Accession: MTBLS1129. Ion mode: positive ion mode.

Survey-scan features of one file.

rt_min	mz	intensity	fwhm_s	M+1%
4.09	786.950	9.8e3	1	-
4.09	538.309	9.1e3	2	-
4.09	520.657	9.0e3	2	-
4.09	536.332	3.5e4	2	133
4.09	535.498	3.5e4	2	95
4.09	643.603	2.9e4	1	-
4.09	542.022	2.9e4	2	83
4.09	532.833	2.7e4	2	-
4.09	649.399	2.7e4	2	-
4.09	535.015	2.7e4	2	-
4.09	795.727	2.7e4	2	-
4.09	644.592	2.5e4	2	-
4.09	640.974	2.4e4	2	46
4.09	641.373	2.1e4	2	-
4.09	798.210	2.0e4	1	-
4.09	539.169	2.0e4	2	-
4.09	798.467	1.9e4	1	-
4.09	648.603	1.9e4	1	-
4.09	635.993	1.7e4	1	-
4.09	647.610	1.5e4	2	-
4.09	641.576	1.3e4	1	-
4.09	797.956	1.2e4	1	-
4.09	640.773	1.1e4	2	-
4.10	540.167	3.9e4	2	37
4.10	544.664	3.8e4	2	38
4.10	547.334	3.6e4	3	96
4.10	804.004	3.5e4	2	143
4.10	542.348	3.3e4	2	-
4.10	652.407	3.2e4	2	-
4.10	820.221	3.1e4	2	67
4.10	544.495	2.7e4	2	-
4.10	806.987	2.6e4	2	-
4.10	649.982	2.5e4	2	-
4.10	541.165	2.5e4	2	-
4.10	809.220	2.4e4	2	65
4.10	653.401	2.3e4	1	-
4.10	657.407	2.3e4	2	-
4.10	539.996	2.2e4	2	-
4.10	809.468	2.2e4	2	-
4.10	649.775	2.1e4	1	-
4.10	549.855	2.1e4	1	-
4.10	539.517	2.1e4	1	-
4.10	656.418	2.0e4	2	-
4.10	653.599	1.9e4	1	-
4.10	650.178	1.8e4	2	-
4.10	651.978	1.8e4	2	63
4.10	540.815	1.6e4	2	-
4.10	652.176	1.5e4	2	-
4.10	650.380	1.5e4	1	-
4.10	555.319	1.3e4	1	-
4.10	554.323	1.2e4	1	-
4.10	645.375	1.2e4	1	-
4.10	544.313	1.1e4	2	-
4.10	547.818	1.1e4	1	-
4.10	815.005	3.5e4	2	150
4.10	554.183	3.4e4	2	-
4.10	551.507	3.3e4	1	-
4.10	551.998	3.1e4	2	-
4.10	817.740	3.0e4	2	-
4.10	658.786	2.6e4	2	-
4.10	549.350	2.5e4	2	129
4.10	661.213	2.5e4	2	-
4.10	652.610	2.3e4	1	-
4.10	660.785	2.3e4	1	-
4.10	658.584	2.3e4	2	-
4.10	817.485	2.3e4	2	120
4.10	548.166	2.2e4	1	-
4.10	660.985	2.0e4	2	-
4.10	546.521	1.9e4	2	-
4.10	666.210	1.9e4	1	-
4.10	819.967	1.6e4	1	156
4.10	661.986	1.6e4	2	-
4.10	552.820	1.6e4	1	-
4.10	561.826	1.3e4	1	-
4.10	818.979	1.2e4	1	-
4.10	818.731	1.0e4	1	-
4.10	548.819	9.5e3	1	-
4.11	559.174	4.0e4	2	75
4.11	554.673	3.9e4	2	83
4.11	547.507	3.9e4	1	-
4.11	559.337	3.9e4	2	-
4.11	826.013	3.6e4	2	155
4.11	556.689	3.4e4	2	92
4.11	828.007	3.1e4	2	65
4.11	828.747	3.0e4	2	54
4.11	558.178	3.0e4	2	-
4.11	667.593	3.0e4	2	-
4.11	831.232	2.8e4	1	70
4.11	555.175	2.6e4	2	-
4.11	831.482	2.5e4	2	-
4.11	568.851	2.4e4	3	-
4.11	551.834	2.4e4	2	132
4.11	828.996	2.4e4	2	-
4.11	669.590	2.2e4	2	-
4.11	661.414	2.0e4	1	-
4.11	658.982	2.0e4	2	-
4.11	665.221	1.9e4	2	-
4.11	562.823	1.5e4	1	-
4.11	668.996	1.4e4	2	-
4.11	559.822	1.1e4	1	-
4.12	838.265	3.8e4	2	139
4.12	837.022	3.6e4	2	150
4.12	839.751	3.4e4	2	-
4.12	561.531	3.3e4	2	-
4.12	562.013	3.1e4	2	-
4.12	675.813	2.9e4	2	-
4.12	566.509	2.7e4	2	99
4.12	678.595	2.6e4	2	61
4.12	667.392	2.6e4	2	-
4.12	842.232	2.6e4	2	-
4.12	561.353	2.5e4	2	-
4.12	561.184	2.5e4	2	-
4.12	842.488	2.5e4	2	-
4.12	676.595	2.4e4	1	-
4.12	563.013	2.3e4	1	-
4.12	676.196	2.2e4	2	-
4.12	669.796	2.1e4	2	-
4.12	670.797	2.0e4	1	-
4.12	670.420	1.9e4	2	-
4.12	671.213	1.8e4	2	-
4.12	678.199	1.8e4	2	-
4.12	568.180	1.8e4	2	-
4.12	668.588	1.7e4	1	-
4.12	567.327	1.4e4	1	-
4.12	668.792	1.4e4	1	-
4.12	840.253	1.3e4	1	-
4.12	849.268	3.6e4	2	151
4.12	850.759	3.5e4	2	-
4.12	848.031	3.3e4	2	162
4.12	676.398	3.2e4	2	58
4.12	569.350	2.9e4	2	-
4.12	684.619	2.9e4	2	-
4.12	687.197	2.8e4	2	-
4.12	569.035	2.7e4	2	-
4.12	573.832	2.5e4	2	-
4.12	570.177	2.4e4	1	82
4.12	853.497	2.4e4	1	-
4.12	685.400	2.3e4	2	-
4.12	684.999	2.2e4	2	-
4.12	568.537	2.1e4	2	-
4.12	574.830	1.9e4	1	-
4.12	577.336	1.9e4	2	-
4.12	677.596	1.8e4	1	-
4.12	575.677	1.6e4	1	-
4.12	221.135	1.2e4	2	-
4.12	680.400	1.1e4	1	-
4.13	577.025	3.7e4	2	-
4.13	859.036	3.4e4	2	160
4.13	861.032	3.1e4	2	-
4.13	583.199	2.9e4	2	-
4.13	861.763	2.9e4	2	60
4.13	571.361	2.8e4	1	100
4.13	696.003	2.7e4	2	-
4.13	862.015	2.7e4	2	-
4.13	864.509	2.6e4	2	-
4.13	582.339	2.6e4	2	-
4.13	864.249	2.6e4	2	-
4.13	694.004	2.3e4	2	67
4.13	569.183	2.3e4	2	-
4.13	583.841	2.3e4	2	-
4.13	687.397	2.2e4	2	-
4.13	577.855	2.2e4	1	-
4.13	850.511	2.1e4	2	124
4.13	686.402	2.1e4	1	-
4.13	579.364	2.0e4	2	-
4.13	571.174	1.7e4	1	-
4.13	691.638	1.7e4	2	-
4.13	688.403	1.6e4	1	-
4.13	581.838	1.6e4	1	-
4.13	695.803	1.5e4	1	-
4.13	587.545	3.7e4	2	-
4.13	699.639	3.7e4	2	-
4.13	860.278	3.5e4	2	143
4.13	871.285	3.4e4	2	143
4.13	870.041	3.3e4	2	164
4.13	705.011	3.0e4	2	-
4.13	696.205	2.8e4	2	-
4.13	873.021	2.6e4	1	-
4.13	702.229	2.5e4	2	-
4.13	875.510	2.4e4	2	-
4.13	584.692	2.2e4	1	129
4.13	875.250	2.2e4	2	-
4.13	584.840	2.2e4	2	64
4.13	590.195	2.1e4	2	-
4.13	591.844	2.1e4	1	-
4.13	703.010	2.0e4	1	-
4.13	701.434	1.9e4	2	-
4.13	704.607	1.7e4	1	-
4.13	582.542	1.3e4	2	-
4.14	586.702	3.9e4	2	-
4.14	701.627	3.3e4	2	-
4.14	594.868	3.2e4	2	-
4.14	882.296	3.1e4	2	142
4.14	598.347	3.1e4	2	-
4.14	591.050	3.0e4	2	-
4.14	588.527	3.0e4	1	-
4.14	881.046	2.9e4	1	166
4.14	713.814	2.7e4	2	-
4.14	872.778	2.7e4	2	-
4.14	702.813	2.5e4	2	-
